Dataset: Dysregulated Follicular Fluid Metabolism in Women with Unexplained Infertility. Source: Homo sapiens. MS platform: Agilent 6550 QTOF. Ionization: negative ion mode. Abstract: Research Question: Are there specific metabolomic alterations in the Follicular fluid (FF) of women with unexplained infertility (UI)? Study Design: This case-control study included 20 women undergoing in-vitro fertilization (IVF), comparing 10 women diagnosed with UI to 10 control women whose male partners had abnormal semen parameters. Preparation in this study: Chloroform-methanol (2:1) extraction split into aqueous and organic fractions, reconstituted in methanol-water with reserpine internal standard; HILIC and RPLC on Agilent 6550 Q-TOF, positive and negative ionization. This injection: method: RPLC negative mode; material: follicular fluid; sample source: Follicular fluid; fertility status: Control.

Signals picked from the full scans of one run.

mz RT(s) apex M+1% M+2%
241.004 1039 4.0e2 - -
303.813 1039 3.7e2 - -
263.845 1040 3.2e3 - -
262.850 1040 9.8e2 - -
127.866 1040 9.2e2 - -
164.990 1040 8.4e2 - -
262.932 1040 6.0e2 - -
129.888 1040 5.4e2 - -
188.948 1040 4.8e2 - -
104.992 1040 4.8e2 - -
302.980 1040 4.4e2 - -
126.999 1040 4.3e2 - -
193.987 1040 3.7e2 - -
186.951 1041 1.6e3 - -
149.979 1041 1.1e3 - -
222.978 1041 9.0e2 - -
167.832 1041 5.8e2 - -
260.974 1041 5.4e2 - -
208.997 1041 5.3e2 - -
246.993 1041 4.9e2 - -
198.996 1041 4.7e2 - -
171.825 1041 3.6e2 - -
150.975 1043 4.1e3 - -
140.948 1043 3.3e3 - -
165.991 1043 9.9e2 - -
121.985 1043 6.5e2 - -
139.950 1043 6.0e2 - -
167.988 1043 4.4e2 - -
126.976 1043 4.3e2 - -
288.911 1043 3.9e2 - -
169.082 1043 3.7e2 - -
160.911 1046 3.4e3 - -
200.957 1046 2.7e3 - -
122.980 1046 1.9e3 - -
130.921 1046 1.7e3 - -
150.882 1046 1.5e3 - -
148.978 1046 1.4e3 - -
124.977 1046 1.1e3 - -
262.975 1046 9.2e2 - -
124.956 1046 7.9e2 - -
